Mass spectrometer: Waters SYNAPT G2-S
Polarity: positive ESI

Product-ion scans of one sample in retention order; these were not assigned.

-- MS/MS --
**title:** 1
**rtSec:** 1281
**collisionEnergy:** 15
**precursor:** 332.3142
|Product m/z|Relative intensity|
|:-:|:-:|
|58.064|41|
|91.050|846|
|92.054|59|
|93.094|38|
|104.058|48|
|110.843|70|
|118.896|55|
|137.114|64|
|212.173|41|
|212.228|41|
|240.256|583|
|241.260|152|
|261.888|77|
|332.316|999|

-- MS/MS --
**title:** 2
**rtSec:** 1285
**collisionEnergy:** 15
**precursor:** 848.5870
|Product m/z|Relative intensity|
|:-:|:-:|
|54.022|162|
|71.083|126|
|105.066|130|
|165.133|183|
|306.770|191|
|309.171|174|
|356.065|145|
|558.573|181|
|586.390|223|
|608.170|130|
|729.177|153|
|831.227|147|
|831.442|158|
|848.585|999|

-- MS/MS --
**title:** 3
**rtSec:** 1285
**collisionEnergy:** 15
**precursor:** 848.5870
|Product m/z|Relative intensity|
|:-:|:-:|
|133.079|83|
|139.060|88|
|324.280|88|
|418.417|66|
|448.385|115|
|479.423|83|
|540.576|76|
|645.724|71|
|646.723|78|
|666.696|66|
|685.329|91|
|802.871|98|
|831.983|105|
|848.584|999|

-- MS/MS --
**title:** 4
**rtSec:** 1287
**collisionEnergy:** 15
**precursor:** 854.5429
|Product m/z|Relative intensity|
|:-:|:-:|
|133.080|142|
|247.188|149|
|299.169|124|
|371.655|220|
|415.833|141|
|462.336|181|
|548.628|118|
|665.010|153|
|665.140|142|
|796.262|161|
|831.994|132|
|837.526|123|
|854.531|999|
|854.552|682|

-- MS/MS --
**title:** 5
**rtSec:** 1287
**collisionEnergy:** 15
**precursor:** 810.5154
|Product m/z|Relative intensity|
|:-:|:-:|
|177.105|159|
|290.244|90|
|291.220|183|
|307.731|105|
|400.770|151|
|470.233|129|
|575.232|105|
|578.287|96|
|662.381|94|
|779.096|103|
|793.486|141|
|793.503|139|
|795.930|100|
|810.517|999|

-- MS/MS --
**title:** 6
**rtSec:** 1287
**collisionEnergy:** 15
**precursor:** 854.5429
|Product m/z|Relative intensity|
|:-:|:-:|
|87.040|62|
|89.057|72|
|133.081|66|
|147.077|64|
|148.075|61|
|162.069|53|
|247.188|134|
|380.195|60|
|644.418|71|
|689.525|60|
|699.868|72|
|751.606|104|
|837.513|89|
|854.537|999|

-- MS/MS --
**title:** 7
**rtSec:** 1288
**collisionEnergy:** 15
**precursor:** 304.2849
|Product m/z|Relative intensity|
|:-:|:-:|
|65.941|66|
|91.050|495|
|102.060|34|
|132.167|70|
|181.972|45|
|188.079|37|
|212.226|762|
|213.229|60|
|219.211|53|
|237.289|35|
|277.798|80|
|289.763|35|
|293.010|122|
|304.284|999|

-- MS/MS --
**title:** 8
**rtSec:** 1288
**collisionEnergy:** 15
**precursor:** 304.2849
|Product m/z|Relative intensity|
|:-:|:-:|
|91.051|295|
|91.128|14|
|140.961|30|
|174.967|29|
|199.092|15|
|212.227|758|
|213.231|86|
|214.234|19|
|248.232|26|
|254.092|17|
|274.741|13|
|284.161|22|
|300.738|12|
|304.284|999|

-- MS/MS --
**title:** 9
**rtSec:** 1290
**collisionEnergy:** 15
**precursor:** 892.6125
|Product m/z|Relative intensity|
|:-:|:-:|
|267.260|257|
|288.797|225|
|300.186|203|
|352.341|259|
|424.046|190|
|456.348|222|
|529.765|246|
|582.524|203|
|591.106|227|
|714.446|190|
|810.517|211|
|824.125|385|
|848.581|243|
|892.609|999|

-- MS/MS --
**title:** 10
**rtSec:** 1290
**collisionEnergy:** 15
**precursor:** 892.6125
|Product m/z|Relative intensity|
|:-:|:-:|
|89.101|160|
|133.077|152|
|297.330|103|
|396.339|101|
|456.944|109|
|463.348|109|
|526.846|121|
|575.591|171|
|625.647|111|
|626.648|109|
|721.948|101|
|753.091|145|
|803.383|96|
|892.616|999|

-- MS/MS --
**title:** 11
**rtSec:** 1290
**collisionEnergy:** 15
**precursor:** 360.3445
|Product m/z|Relative intensity|
|:-:|:-:|
|91.050|145|
|158.879|30|
|196.032|33|
|255.061|28|
|268.287|577|
|269.286|40|
|269.292|68|
|270.828|43|
|271.040|67|
|281.066|27|
|292.048|31|
|309.840|27|
|334.204|27|
|360.344|999|

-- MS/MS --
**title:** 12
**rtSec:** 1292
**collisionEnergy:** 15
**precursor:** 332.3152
|Product m/z|Relative intensity|
|:-:|:-:|
|71.082|33|
|91.050|170|
|92.051|26|
|112.079|25|
|114.077|33|
|117.064|24|
|119.079|62|
|226.245|28|
|239.906|18|
|240.257|501|
|241.262|101|
|242.265|25|
|264.122|31|
|332.315|999|

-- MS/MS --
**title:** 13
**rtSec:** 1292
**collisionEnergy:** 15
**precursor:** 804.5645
|Product m/z|Relative intensity|
|:-:|:-:|
|227.135|253|
|310.983|201|
|379.031|175|
|379.871|170|
|448.259|222|
|470.278|165|
|499.921|214|
|504.377|225|
|545.138|170|
|557.834|220|
|705.124|170|
|734.374|233|
|800.242|167|
|804.565|999|

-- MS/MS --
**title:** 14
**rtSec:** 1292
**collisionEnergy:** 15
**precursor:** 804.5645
|Product m/z|Relative intensity|
|:-:|:-:|
|117.086|160|
|133.078|157|
|155.143|160|
|375.211|153|
|387.360|160|
|395.769|150|
|412.047|171|
|466.774|253|
|483.276|207|
|591.809|231|
|630.138|157|
|702.683|182|
|797.494|171|
|804.561|999|

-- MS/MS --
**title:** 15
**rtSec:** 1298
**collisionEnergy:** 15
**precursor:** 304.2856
|Product m/z|Relative intensity|
|:-:|:-:|
|91.051|325|
|96.965|47|
|143.076|48|
|145.928|55|
|165.131|44|
|168.189|44|
|185.821|44|
|186.796|118|
|201.870|51|
|210.999|44|
|212.227|699|
|275.007|77|
|280.254|48|
|304.286|999|

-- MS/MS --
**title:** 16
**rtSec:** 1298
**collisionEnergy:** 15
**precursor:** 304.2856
|Product m/z|Relative intensity|
|:-:|:-:|
|58.062|58|
|65.036|27|
|75.105|23|
|91.050|409|
|92.054|23|
|92.997|18|
|181.094|36|
|209.198|27|
|212.227|743|
|213.223|50|
|213.231|101|
|241.229|38|
|297.321|17|
|304.284|999|

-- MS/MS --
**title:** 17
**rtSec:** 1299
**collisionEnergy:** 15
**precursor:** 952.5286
|Product m/z|Relative intensity|
|:-:|:-:|
|105.064|167|
|329.175|165|
|352.889|172|
|400.828|193|
|511.869|167|
|517.695|169|
|625.640|241|
|765.564|271|
|840.676|158|
|847.663|202|
|849.586|255|
|950.656|276|
|952.524|999|
|952.537|455|

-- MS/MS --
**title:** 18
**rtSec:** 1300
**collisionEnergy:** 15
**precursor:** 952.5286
|Product m/z|Relative intensity|
|:-:|:-:|
|89.056|278|
|105.065|495|
|133.080|337|
|251.135|163|
|373.200|141|
|485.938|207|
|616.196|163|
|738.015|215|
|880.892|411|
|935.516|232|
|936.508|226|
|937.513|200|
|942.857|341|
|952.526|999|

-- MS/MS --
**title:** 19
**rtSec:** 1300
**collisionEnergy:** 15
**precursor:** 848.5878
|Product m/z|Relative intensity|
|:-:|:-:|
|85.098|84|
|117.975|72|
|155.169|61|
|199.202|107|
|223.140|61|
|255.152|98|
|341.181|107|
|450.000|77|
|499.294|91|
|536.279|79|
|717.036|65|
|783.163|86|
|844.421|86|
|848.588|999|

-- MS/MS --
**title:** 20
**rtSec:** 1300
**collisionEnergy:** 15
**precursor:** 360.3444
|Product m/z|Relative intensity|
|:-:|:-:|
|90.952|66|
|91.050|348|
|178.211|35|
|207.955|33|
|214.945|29|
|255.110|33|
|268.287|581|
|269.290|157|
|274.749|30|
|285.107|33|
|289.792|38|
|317.253|31|
|321.994|34|
|360.346|999|

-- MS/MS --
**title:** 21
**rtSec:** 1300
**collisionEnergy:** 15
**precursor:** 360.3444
|Product m/z|Relative intensity|
|:-:|:-:|
|58.064|16|
|69.077|13|
|70.001|17|
|91.050|105|
|119.082|28|
|225.785|11|
|246.719|22|
|259.901|17|
|268.287|473|
|268.742|15|
|269.289|217|
|286.761|16|
|325.723|21|
|360.345|999|

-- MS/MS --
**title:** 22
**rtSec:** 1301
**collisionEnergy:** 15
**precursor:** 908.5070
|Product m/z|Relative intensity|
|:-:|:-:|
|105.066|486|
|225.118|131|
|230.172|148|
|329.169|166|
|341.897|157|
|575.051|136|
|717.193|129|
|787.395|127|
|793.926|138|
|815.251|220|
|848.589|133|
|851.951|157|
|892.477|203|
|908.507|999|

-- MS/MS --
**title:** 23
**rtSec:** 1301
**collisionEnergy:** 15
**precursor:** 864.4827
|Product m/z|Relative intensity|
|:-:|:-:|
|105.065|292|
|106.070|162|
|121.062|167|
|225.117|160|
|329.172|418|
|373.202|163|
|465.912|288|
|475.896|160|
|646.987|189|
|765.120|153|
|787.601|160|
|847.479|213|
|848.469|286|
|864.479|999|

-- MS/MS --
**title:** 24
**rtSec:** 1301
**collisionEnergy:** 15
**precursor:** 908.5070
|Product m/z|Relative intensity|
|:-:|:-:|
|105.065|395|
|133.082|155|
|170.933|214|
|225.119|122|
|251.129|151|
|251.135|108|
|751.722|103|
|782.328|146|
|787.424|205|
|789.383|107|
|870.970|105|
|892.471|155|
|901.219|135|
|908.503|999|

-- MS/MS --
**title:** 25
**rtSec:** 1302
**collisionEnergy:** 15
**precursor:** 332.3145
|Product m/z|Relative intensity|
|:-:|:-:|
|75.031|37|
|91.050|359|
|92.056|37|
|103.114|52|
|142.050|38|
|212.050|42|
|240.257|362|
|241.258|97|
|243.783|38|
|272.269|43|
|289.742|97|
|314.206|62|
|326.119|37|
|332.315|999|

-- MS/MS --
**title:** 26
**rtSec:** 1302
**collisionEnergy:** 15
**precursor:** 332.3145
|Product m/z|Relative intensity|
|:-:|:-:|
|58.063|26|
|91.050|304|
|92.053|70|
|119.077|33|
|119.082|21|
|218.182|26|
|236.944|21|
|239.968|22|
|240.256|361|
|241.258|59|
|278.068|35|
|283.252|29|
|321.731|34|
|332.313|999|

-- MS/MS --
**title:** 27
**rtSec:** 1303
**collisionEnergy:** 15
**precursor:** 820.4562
|Product m/z|Relative intensity|
|:-:|:-:|
|89.055|444|
|105.064|434|
|329.180|277|
|409.852|306|
|464.743|312|
|483.222|251|
|557.898|273|
|632.242|296|
|730.751|273|
|804.431|315|
|807.259|273|
|817.604|302|
|820.451|999|
|820.464|646|

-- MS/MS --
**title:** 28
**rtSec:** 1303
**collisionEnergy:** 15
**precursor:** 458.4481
|Product m/z|Relative intensity|
|:-:|:-:|
|72.102|43|
|121.059|56|
|162.908|54|
|179.199|48|
|212.229|81|
|245.224|72|
|317.854|57|
|322.999|82|
|353.910|55|
|358.795|46|
|366.391|281|
|367.389|43|
|451.843|45|
|458.447|999|

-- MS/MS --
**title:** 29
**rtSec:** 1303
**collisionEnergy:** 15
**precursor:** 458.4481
|Product m/z|Relative intensity|
|:-:|:-:|
|198.213|50|
|212.227|292|
|235.963|58|
|291.215|99|
|327.711|87|
|337.157|48|
|351.353|57|
|366.385|169|
|366.394|294|
|367.394|135|
|417.233|48|
|427.044|58|
|444.178|50|
|458.450|999|

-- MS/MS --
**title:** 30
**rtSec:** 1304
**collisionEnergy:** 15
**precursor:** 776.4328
|Product m/z|Relative intensity|
|:-:|:-:|
|105.066|316|
|145.094|237|
|251.131|257|
|391.922|263|
|474.282|286|
|541.312|289|
|551.293|311|
|610.583|279|
|655.353|398|
|746.888|388|
|752.575|266|
|756.939|324|
|760.509|257|
|776.432|999|

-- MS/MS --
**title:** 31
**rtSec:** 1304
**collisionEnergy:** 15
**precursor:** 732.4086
|Product m/z|Relative intensity|
|:-:|:-:|
|89.056|536|
|106.069|462|
|131.079|413|
|133.080|575|
|147.072|364|
|225.113|363|
|403.210|370|
|507.271|999|
|508.275|388|
|611.329|746|
|630.040|358|
|715.399|542|
|727.626|407|
|732.418|539|

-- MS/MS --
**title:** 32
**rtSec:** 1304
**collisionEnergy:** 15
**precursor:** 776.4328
|Product m/z|Relative intensity|
|:-:|:-:|
|105.066|612|
|147.076|177|
|177.103|226|
|192.098|219|
|225.118|223|
|226.123|274|
|251.131|509|
|329.175|463|
|420.338|223|
|449.491|523|
|478.251|177|
|655.357|312|
|753.791|187|
|776.435|999|

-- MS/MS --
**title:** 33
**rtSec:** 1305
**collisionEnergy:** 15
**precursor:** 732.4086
|Product m/z|Relative intensity|
|:-:|:-:|
|89.055|316|
|105.065|999|
|177.103|258|
|197.964|225|
|225.115|292|
|329.176|304|
|360.955|245|
|360.968|256|
|503.277|445|
|507.272|391|
|508.276|270|
|611.324|562|
|683.631|279|
|715.387|233|

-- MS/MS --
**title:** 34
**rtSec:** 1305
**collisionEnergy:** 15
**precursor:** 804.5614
|Product m/z|Relative intensity|
|:-:|:-:|
|299.084|298|
|396.459|434|
|569.694|267|
|588.856|252|
|629.376|271|
|653.518|380|
|661.318|329|
|708.534|244|
|740.489|275|
|758.348|240|
|773.705|287|
|785.737|376|
|801.631|453|
|804.557|999|

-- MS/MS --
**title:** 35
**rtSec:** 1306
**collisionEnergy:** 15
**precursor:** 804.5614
|Product m/z|Relative intensity|
|:-:|:-:|
|65.979|441|
|106.083|279|
|561.914|402|
|574.075|441|
|595.475|383|
|628.327|279|
|637.081|448|
|640.894|422|
|659.122|441|
|729.478|584|
|758.027|422|
|758.488|318|
|804.549|999|
|804.573|551|

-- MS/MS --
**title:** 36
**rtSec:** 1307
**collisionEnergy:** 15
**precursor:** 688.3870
|Product m/z|Relative intensity|
|:-:|:-:|
|88.124|663|
|105.065|770|
|121.060|593|
|133.082|808|
|251.130|548|
|352.392|539|
|359.093|832|
|359.187|584|
|375.200|708|
|385.088|734|
|463.253|912|
|567.306|999|
|573.917|628|
|688.386|805|

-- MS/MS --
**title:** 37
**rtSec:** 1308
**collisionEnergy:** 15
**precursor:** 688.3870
|Product m/z|Relative intensity|
|:-:|:-:|
|105.065|999|
|251.132|510|
|359.190|670|
|463.240|328|
|464.252|412|
|465.256|594|
|562.359|328|
|569.308|398|
|610.773|489|
|651.089|621|
|658.144|642|
|662.271|405|
|666.228|342|
|688.391|963|

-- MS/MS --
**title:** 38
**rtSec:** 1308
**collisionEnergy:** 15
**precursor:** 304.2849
|Product m/z|Relative intensity|
|:-:|:-:|
|68.988|72|
|84.061|38|
|91.051|145|
|163.095|45|
|201.773|50|
|212.227|716|
|213.230|91|
|213.823|70|
|233.166|50|
|251.277|56|
|260.893|71|
|288.788|64|
|299.059|48|
|304.284|999|

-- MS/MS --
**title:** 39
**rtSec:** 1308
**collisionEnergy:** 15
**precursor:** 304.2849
|Product m/z|Relative intensity|
|:-:|:-:|
|91.051|391|
|92.054|80|
|129.860|41|
|176.141|26|
|184.806|22|
|212.228|505|
|213.232|335|
|213.781|22|
|214.244|25|
|218.004|22|
|247.766|25|
|264.103|45|
|272.127|46|
|304.286|999|

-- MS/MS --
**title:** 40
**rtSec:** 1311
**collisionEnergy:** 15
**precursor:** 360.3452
|Product m/z|Relative intensity|
|:-:|:-:|
|91.050|257|
|96.882|33|
|195.191|36|
|222.087|30|
|268.288|533|
|269.282|31|
|269.291|85|
|271.881|24|
|281.963|28|
|290.978|31|
|319.660|37|
|346.986|27|
|348.858|30|
|360.345|999|

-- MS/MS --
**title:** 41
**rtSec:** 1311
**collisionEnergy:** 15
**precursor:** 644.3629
|Product m/z|Relative intensity|
|:-:|:-:|
|89.058|152|
|105.066|999|
|121.060|574|
|147.075|236|
|315.164|882|
|399.832|290|
|419.224|202|
|420.223|185|
|500.478|185|
|507.601|215|
|519.094|133|
|523.278|621|
|570.057|195|
|603.755|150|

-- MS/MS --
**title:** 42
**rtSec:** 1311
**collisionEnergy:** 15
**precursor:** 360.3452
|Product m/z|Relative intensity|
|:-:|:-:|
|58.064|12|
|91.050|193|
|92.055|23|
|117.061|11|
|143.902|25|
|174.180|10|
|209.907|19|
|242.912|10|
|268.103|13|
|268.285|361|
|269.291|77|
|330.377|12|
|355.301|15|
|360.345|999|

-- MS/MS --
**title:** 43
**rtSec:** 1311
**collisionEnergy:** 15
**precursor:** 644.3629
|Product m/z|Relative intensity|
|:-:|:-:|
|105.064|472|
|121.060|166|
|133.079|227|
|165.084|324|
|170.096|180|
|251.130|241|
|269.139|241|
|315.164|999|
|384.779|212|
|419.222|834|
|443.741|277|
|470.199|191|
|642.856|180|
|644.359|173|

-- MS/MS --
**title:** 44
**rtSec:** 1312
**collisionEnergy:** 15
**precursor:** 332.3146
|Product m/z|Relative intensity|
|:-:|:-:|
|72.993|98|
|91.049|257|
|91.052|73|
|106.933|40|
|119.078|140|
|166.880|49|
|213.239|45|
|240.258|498|
|241.260|86|
|272.181|49|
|287.235|84|
|307.127|60|
|317.381|45|
|332.316|999|

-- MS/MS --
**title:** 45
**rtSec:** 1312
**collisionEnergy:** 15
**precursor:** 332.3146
|Product m/z|Relative intensity|
|:-:|:-:|
|91.050|360|
|100.051|24|
|120.089|31|
|240.256|375|
|240.262|112|
|241.259|48|
|244.826|26|
|254.872|23|
|274.728|75|
|276.168|22|
|308.040|41|
|314.213|26|
|328.977|35|
|332.314|999|

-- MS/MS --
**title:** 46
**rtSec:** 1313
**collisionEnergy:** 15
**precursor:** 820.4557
|Product m/z|Relative intensity|
|:-:|:-:|
|105.066|575|
|239.136|232|
|251.125|236|
|253.145|334|
|313.168|235|
|329.176|369|
|376.721|410|
|393.442|229|
|515.272|232|
|596.372|286|
|637.871|225|
|665.565|299|
|803.441|231|
|820.457|999|

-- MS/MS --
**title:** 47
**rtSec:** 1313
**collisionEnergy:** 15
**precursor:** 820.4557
|Product m/z|Relative intensity|
|:-:|:-:|
|105.066|470|
|163.065|128|
|397.467|139|
|488.087|145|
|553.348|142|
|588.475|151|
|632.533|218|
|652.563|162|
|725.747|299|
|783.844|133|
|804.432|296|
|805.442|218|
|815.502|142|
|820.458|999|

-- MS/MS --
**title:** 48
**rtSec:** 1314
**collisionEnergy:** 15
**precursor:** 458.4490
|Product m/z|Relative intensity|
|:-:|:-:|
|168.822|132|
|212.226|108|
|265.942|71|
|269.332|98|
|282.306|91|
|357.116|67|
|361.070|67|
|366.395|344|
|367.397|96|
|395.852|75|
|402.820|91|
|414.004|83|
|422.346|138|
|458.450|999|

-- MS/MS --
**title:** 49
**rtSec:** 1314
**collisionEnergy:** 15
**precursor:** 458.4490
|Product m/z|Relative intensity|
|:-:|:-:|
|91.050|58|
|135.110|56|
|198.210|72|
|212.228|168|
|213.231|164|
|275.869|191|
|354.366|43|
|355.154|75|
|366.392|451|
|367.392|95|
|367.403|51|
|399.874|53|
|455.004|91|
|458.449|999|

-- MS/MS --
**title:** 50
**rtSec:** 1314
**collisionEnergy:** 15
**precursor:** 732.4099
|Product m/z|Relative intensity|
|:-:|:-:|
|82.878|539|
|105.064|562|
|121.058|506|
|262.927|507|
|269.141|554|
|389.388|539|
|403.217|492|
|406.214|835|
|507.267|999|
|530.967|593|
|544.499|718|
|611.322|857|
|658.851|515|
|732.412|709|

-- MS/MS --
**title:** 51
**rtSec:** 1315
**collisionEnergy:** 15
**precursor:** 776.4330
|Product m/z|Relative intensity|
|:-:|:-:|
|105.065|900|
|252.134|308|
|258.787|493|
|478.717|374|
|551.293|484|
|569.229|321|
|655.356|391|
|656.364|345|
|674.297|321|
|759.232|775|
|759.405|999|
|759.515|308|
|760.427|321|
|776.441|813|

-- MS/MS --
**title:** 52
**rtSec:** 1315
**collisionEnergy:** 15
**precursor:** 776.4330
|Product m/z|Relative intensity|
|:-:|:-:|
|105.065|389|
|149.090|171|
|251.131|538|
|403.210|182|
|449.144|229|
|551.290|174|
|590.839|247|
|655.353|261|
|662.886|243|
|720.270|240|
|758.521|196|
|759.409|214|
|776.425|331|
|776.437|999|

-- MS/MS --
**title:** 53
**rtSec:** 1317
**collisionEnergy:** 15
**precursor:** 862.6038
|Product m/z|Relative intensity|
|:-:|:-:|
|87.040|267|
|89.057|165|
|251.131|337|
|329.173|186|
|427.865|181|
|504.401|190|
|581.187|210|
|742.381|167|
|783.872|170|
|802.411|170|
|818.575|238|
|837.361|186|
|856.032|256|
|862.600|999|

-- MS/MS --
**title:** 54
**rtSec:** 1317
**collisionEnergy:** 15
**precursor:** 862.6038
|Product m/z|Relative intensity|
|:-:|:-:|
|89.055|226|
|221.128|137|
|251.134|213|
|478.261|110|
|498.950|132|
|513.857|130|
|623.030|138|
|666.808|116|
|814.949|100|
|846.565|98|
|848.465|92|
|848.668|181|
|857.958|100|
|862.604|999|

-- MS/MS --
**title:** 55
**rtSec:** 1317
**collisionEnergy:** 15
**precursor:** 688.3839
|Product m/z|Relative intensity|
|:-:|:-:|
|105.065|659|
|121.059|999|
|131.079|364|
|133.080|404|
|225.113|467|
|251.134|629|
|359.189|733|
|407.748|439|
|463.240|832|
|546.270|381|
|567.303|806|
|589.184|416|
|636.278|600|
|688.386|768|

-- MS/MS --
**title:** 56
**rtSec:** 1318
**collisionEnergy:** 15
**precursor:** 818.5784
|Product m/z|Relative intensity|
|:-:|:-:|
|89.056|233|
|177.104|132|
|191.101|140|
|219.112|188|
|225.117|140|
|269.140|132|
|507.099|201|
|627.889|122|
|637.996|130|
|667.124|167|
|699.374|294|
|770.497|145|
|809.153|140|
|818.579|999|

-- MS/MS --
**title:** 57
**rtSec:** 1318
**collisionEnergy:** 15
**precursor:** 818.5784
|Product m/z|Relative intensity|
|:-:|:-:|
|105.065|338|
|225.116|110|
|309.177|164|
|329.171|155|
|365.302|150|
|518.686|159|
|699.370|115|
|700.382|130|
|706.868|123|
|790.772|125|
|801.539|113|
|801.562|130|
|803.438|298|
|818.581|999|

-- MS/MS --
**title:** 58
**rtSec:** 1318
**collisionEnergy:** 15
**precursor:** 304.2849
|Product m/z|Relative intensity|
|:-:|:-:|
|58.063|35|
|91.051|488|
|120.107|24|
|124.975|23|
|144.143|37|
|165.122|33|
|174.805|22|
|212.227|514|
|213.231|119|
|285.157|24|
|285.814|25|
|287.872|27|
|292.886|27|
|304.284|999|

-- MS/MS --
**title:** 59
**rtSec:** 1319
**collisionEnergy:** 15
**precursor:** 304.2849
|Product m/z|Relative intensity|
|:-:|:-:|
|91.050|333|
|92.053|36|
|128.992|32|
|165.924|12|
|190.858|22|
|210.157|23|
|212.228|797|
|213.231|36|
|214.235|17|
|256.025|16|
|258.920|16|
|275.911|12|
|298.102|20|
|304.284|999|

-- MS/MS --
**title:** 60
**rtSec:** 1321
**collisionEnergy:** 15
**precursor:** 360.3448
|Product m/z|Relative intensity|
|:-:|:-:|
|91.051|152|
|92.054|55|
|103.110|21|
|117.139|45|
|266.032|31|
|268.288|513|
|269.288|50|
|269.295|28|
|292.971|23|
|298.281|26|
|314.712|35|
|318.765|21|
|345.073|34|
|360.346|999|

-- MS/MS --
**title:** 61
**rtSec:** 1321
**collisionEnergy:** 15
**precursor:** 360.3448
|Product m/z|Relative intensity|
|:-:|:-:|
|75.917|16|
|91.051|212|
|159.935|23|
|221.790|16|
|268.286|389|
|269.286|24|
|269.294|84|
|280.691|32|
|281.178|25|
|285.925|17|
|308.910|41|
|313.074|17|
|332.752|20|
|360.344|999|

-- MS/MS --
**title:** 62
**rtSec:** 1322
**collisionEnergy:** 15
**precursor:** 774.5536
|Product m/z|Relative intensity|
|:-:|:-:|
|105.066|352|
|169.091|321|
|192.092|389|
|253.147|461|
|382.780|312|
|440.893|352|
|504.176|316|
|546.365|325|
|619.070|321|
|626.476|416|
|649.568|330|
|655.363|357|
|662.451|307|
|774.560|999|

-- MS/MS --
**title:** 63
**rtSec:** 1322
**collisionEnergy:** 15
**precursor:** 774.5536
|Product m/z|Relative intensity|
|:-:|:-:|
|85.097|132|
|89.056|107|
|105.068|161|
|133.081|239|
|326.252|105|
|428.792|116|
|590.651|105|
|641.505|112|
|655.344|183|
|725.841|134|
|739.072|145|
|753.256|123|
|757.535|114|
|774.553|999|

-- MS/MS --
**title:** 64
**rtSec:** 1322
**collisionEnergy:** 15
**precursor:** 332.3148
|Product m/z|Relative intensity|
|:-:|:-:|
|91.051|152|
|92.054|40|
|119.081|50|
|122.022|55|
|128.890|43|
|158.057|32|
|178.219|60|
|240.258|517|
|241.262|40|
|265.334|33|
|271.807|45|
|293.161|45|
|308.283|31|
|332.314|999|

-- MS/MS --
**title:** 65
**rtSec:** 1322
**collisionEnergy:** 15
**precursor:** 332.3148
|Product m/z|Relative intensity|
|:-:|:-:|
|91.050|221|
|92.053|23|
|102.037|13|
|119.081|43|
|120.085|16|
|240.182|13|
|240.256|686|
|241.262|100|
|242.261|19|
|255.164|19|
|266.775|46|
|273.019|18|
|313.775|17|
|332.315|999|

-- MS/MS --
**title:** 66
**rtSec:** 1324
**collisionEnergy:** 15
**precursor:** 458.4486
|Product m/z|Relative intensity|
|:-:|:-:|
|91.051|76|
|93.001|65|
|95.934|98|
|124.022|70|
|135.099|43|
|212.230|127|
|287.697|46|
|292.187|60|
|325.269|63|
|339.923|45|
|366.393|210|
|367.393|175|
|395.794|49|
|458.450|999|

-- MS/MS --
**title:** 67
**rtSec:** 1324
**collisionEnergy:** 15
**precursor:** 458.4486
|Product m/z|Relative intensity|
|:-:|:-:|
|91.051|95|
|124.926|119|
|198.212|215|
|212.224|243|
|268.216|58|
|280.337|72|
|297.214|56|
|331.141|66|
|334.894|50|
|366.396|464|
|367.315|54|
|367.393|199|
|419.278|59|
|458.449|999|

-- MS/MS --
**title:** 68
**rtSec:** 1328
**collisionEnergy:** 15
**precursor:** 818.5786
|Product m/z|Relative intensity|
|:-:|:-:|
|89.056|145|
|152.085|126|
|157.919|160|
|333.030|185|
|455.262|117|
|469.945|155|
|497.216|120|
|554.403|153|
|667.237|113|
|699.381|211|
|718.185|117|
|730.711|120|
|803.434|229|
|818.582|999|

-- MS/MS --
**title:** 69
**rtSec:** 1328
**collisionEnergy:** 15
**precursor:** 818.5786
|Product m/z|Relative intensity|
|:-:|:-:|
|85.098|125|
|87.040|175|
|89.055|182|
|133.080|157|
|438.736|79|
|438.984|77|
|535.980|198|
|595.321|126|
|634.516|82|
|651.541|87|
|677.582|103|
|699.377|107|
|800.318|149|
|818.576|999|

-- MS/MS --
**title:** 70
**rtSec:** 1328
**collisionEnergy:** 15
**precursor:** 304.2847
|Product m/z|Relative intensity|
|:-:|:-:|
|52.942|28|
|58.995|44|
|71.015|31|
|91.050|278|
|130.880|28|
|196.892|39|
|212.225|473|
|213.229|83|
|246.794|29|
|283.799|29|
|288.800|27|
|294.286|42|
|296.034|29|
|304.285|999|

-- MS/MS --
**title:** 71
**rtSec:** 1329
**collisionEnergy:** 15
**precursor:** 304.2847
|Product m/z|Relative intensity|
|:-:|:-:|
|58.064|74|
|69.055|17|
|91.050|319|
|92.052|58|
|92.056|63|
|106.139|24|
|168.208|27|
|173.963|25|
|211.776|26|
|212.228|734|
|213.229|128|
|236.842|20|
|286.942|40|
|304.285|999|

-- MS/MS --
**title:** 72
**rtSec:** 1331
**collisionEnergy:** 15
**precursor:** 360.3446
|Product m/z|Relative intensity|
|:-:|:-:|
|53.034|43|
|70.930|29|
|91.050|207|
|92.053|24|
|175.995|57|
|215.835|22|
|268.286|448|
|269.290|67|
|314.384|25|
|323.363|26|
|327.974|29|
|339.809|22|
|357.100|26|
|360.345|999|

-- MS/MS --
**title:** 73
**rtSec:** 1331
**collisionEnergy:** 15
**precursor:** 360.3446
|Product m/z|Relative intensity|
|:-:|:-:|
|91.050|122|
|102.026|10|
|174.086|15|
|174.148|22|
|227.872|9|
|248.787|9|
|268.286|371|
|269.289|103|
|270.135|18|
|288.295|11|
|292.806|17|
|319.746|13|
|344.265|12|
|360.344|999|

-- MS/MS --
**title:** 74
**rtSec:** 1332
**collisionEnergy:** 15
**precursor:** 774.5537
|Product m/z|Relative intensity|
|:-:|:-:|
|251.129|222|
|359.684|126|
|366.979|132|
|370.186|136|
|371.929|134|
|467.413|157|
|546.332|176|
|551.300|178|
|588.875|159|
|632.915|132|
|637.951|169|
|715.135|149|
|736.520|132|
|774.552|999|

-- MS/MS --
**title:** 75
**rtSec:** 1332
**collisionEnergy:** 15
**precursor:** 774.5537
|Product m/z|Relative intensity|
|:-:|:-:|
|85.096|121|
|89.055|318|
|105.066|173|
|181.860|207|
|227.184|134|
|259.953|336|
|459.335|132|
|549.275|243|
|551.293|176|
|655.357|194|
|669.529|127|
|707.947|127|
|757.524|145|
|774.556|999|

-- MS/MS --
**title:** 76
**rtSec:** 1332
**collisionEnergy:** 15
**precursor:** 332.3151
|Product m/z|Relative intensity|
|:-:|:-:|
|91.050|253|
|119.079|114|
|155.110|33|
|172.837|32|
|204.878|41|
|212.225|45|
|213.765|58|
|214.834|52|
|226.113|60|
|240.256|766|
|241.254|37|
|241.260|50|
|255.841|33|
|332.315|999|

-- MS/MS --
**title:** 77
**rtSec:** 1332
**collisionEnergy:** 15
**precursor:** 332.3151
|Product m/z|Relative intensity|
|:-:|:-:|
|65.037|46|
|87.083|37|
|91.051|233|
|94.060|28|
|104.054|36|
|119.083|47|
|212.222|45|
|212.228|39|
|239.239|58|
|240.256|600|
|241.257|47|
|241.270|29|
|275.747|31|
|332.315|999|

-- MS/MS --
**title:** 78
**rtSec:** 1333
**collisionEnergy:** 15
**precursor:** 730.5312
|Product m/z|Relative intensity|
|:-:|:-:|
|105.066|999|
|111.113|376|
|133.081|388|
|341.776|439|
|448.278|524|
|453.363|370|
|481.728|998|
|507.271|564|
|571.247|479|
|588.446|541|
|611.319|509|
|631.739|450|
|641.355|370|
|730.531|812|

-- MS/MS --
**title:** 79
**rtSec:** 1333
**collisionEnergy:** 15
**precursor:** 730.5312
|Product m/z|Relative intensity|
|:-:|:-:|
|93.068|220|
|175.091|317|
|197.963|215|
|225.119|434|
|251.130|414|
|314.783|274|
|507.278|405|
|512.716|252|
|611.327|462|
|629.636|242|
|654.324|269|
|688.375|231|
|727.102|263|
|730.530|999|

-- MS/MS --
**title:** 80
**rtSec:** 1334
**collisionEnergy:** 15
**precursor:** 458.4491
|Product m/z|Relative intensity|
|:-:|:-:|
|83.019|99|
|121.060|76|
|212.222|79|
|213.231|76|
|214.262|118|
|234.769|94|
|257.954|81|
|345.706|70|
|366.392|263|
|367.393|98|
|370.409|75|
|391.214|90|
|447.845|70|
|458.450|999|

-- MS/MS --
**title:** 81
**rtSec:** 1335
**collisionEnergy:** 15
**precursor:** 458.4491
|Product m/z|Relative intensity|
|:-:|:-:|
|134.101|80|
|145.094|73|
|212.226|443|
|305.837|94|
|315.165|64|
|331.271|73|
|339.944|85|
|366.389|999|
|367.390|82|
|374.430|187|
|382.400|62|
|429.997|73|
|458.444|638|
|458.453|650|

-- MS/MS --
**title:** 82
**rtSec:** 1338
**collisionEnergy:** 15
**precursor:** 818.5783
|Product m/z|Relative intensity|
|:-:|:-:|
|105.066|355|
|133.078|203|
|177.106|312|
|252.269|190|
|289.962|232|
|296.675|213|
|339.027|245|
|361.873|209|
|374.218|374|
|486.236|184|
|595.320|225|
|699.172|251|
|803.433|184|
|818.576|999|

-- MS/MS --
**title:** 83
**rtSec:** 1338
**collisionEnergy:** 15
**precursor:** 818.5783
|Product m/z|Relative intensity|
|:-:|:-:|
|89.055|131|
|105.064|141|
|177.105|119|
|304.284|153|
|334.714|119|
|563.557|229|
|655.987|107|
|699.382|192|
|775.609|114|
|803.429|151|
|804.424|109|
|805.084|109|
|818.572|999|
|818.591|450|

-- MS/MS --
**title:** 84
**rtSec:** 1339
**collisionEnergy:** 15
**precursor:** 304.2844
|Product m/z|Relative intensity|
|:-:|:-:|
|91.050|575|
|97.963|67|
|102.897|53|
|108.970|43|
|180.921|67|
|184.170|37|
|212.227|540|
|213.230|112|
|241.963|65|
|279.294|51|
|282.086|47|
|286.930|55|
|299.160|51|
|304.285|999|

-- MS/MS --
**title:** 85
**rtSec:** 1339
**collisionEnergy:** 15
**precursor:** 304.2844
|Product m/z|Relative intensity|
|:-:|:-:|
|55.934|40|
|71.951|90|
|83.034|126|
|83.080|37|
|91.050|565|
|111.017|32|
|212.227|999|
|212.946|83|
|213.227|37|
|213.234|38|
|238.781|52|
|274.848|48|
|285.345|47|
|304.286|894|

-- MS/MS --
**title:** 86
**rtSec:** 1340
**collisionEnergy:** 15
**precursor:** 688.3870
|Product m/z|Relative intensity|
|:-:|:-:|
|89.056|930|
|120.909|485|
|121.059|504|
|138.109|543|
|217.883|699|
|271.073|534|
|408.899|485|
|419.751|601|
|436.013|863|
|465.247|611|
|567.305|999|
|582.623|776|
|649.791|630|
|671.473|504|

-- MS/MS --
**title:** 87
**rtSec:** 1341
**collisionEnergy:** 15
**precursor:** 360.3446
|Product m/z|Relative intensity|
|:-:|:-:|
|78.952|21|
|91.051|126|
|92.052|29|
|101.064|18|
|151.190|45|
|163.953|32|
|172.847|21|
|174.220|24|
|179.059|23|
|218.965|21|
|268.286|396|
|269.288|85|
|356.697|30|
|360.345|999|

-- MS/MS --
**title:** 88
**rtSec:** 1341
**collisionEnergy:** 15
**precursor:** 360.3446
|Product m/z|Relative intensity|
|:-:|:-:|
|91.050|73|
|92.055|49|
|119.081|15|
|192.943|12|
|261.280|13|
|268.226|18|
|268.286|333|
|269.286|23|
|269.294|72|
|269.838|17|
|329.028|14|
|344.113|11|
|355.789|15|
|360.344|999|

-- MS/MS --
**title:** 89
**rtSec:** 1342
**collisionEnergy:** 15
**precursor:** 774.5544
|Product m/z|Relative intensity|
|:-:|:-:|
|59.059|191|
|223.979|180|
|252.714|167|
|421.397|191|
|443.425|218|
|556.123|194|
|605.437|207|
|632.875|157|
|655.357|178|
|729.956|231|
|752.241|196|
|759.415|221|
|769.344|210|
|774.557|999|

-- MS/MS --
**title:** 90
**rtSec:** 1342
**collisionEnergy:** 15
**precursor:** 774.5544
|Product m/z|Relative intensity|
|:-:|:-:|
|219.165|113|
|255.221|105|
|359.184|100|
|421.516|89|
|551.298|135|
|646.563|183|
|655.343|131|
|693.995|115|
|722.077|185|
|724.630|115|
|757.528|94|
|758.526|166|
|759.405|104|
|774.555|999|

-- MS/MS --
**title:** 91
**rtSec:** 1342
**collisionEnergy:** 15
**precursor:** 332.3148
|Product m/z|Relative intensity|
|:-:|:-:|
|68.974|50|
|79.049|43|
|91.051|378|
|107.076|53|
|117.068|70|
|119.079|160|
|240.257|561|
|241.260|108|
|283.828|62|
|285.216|44|
|304.836|85|
|309.140|60|
|322.798|81|
|332.315|999|
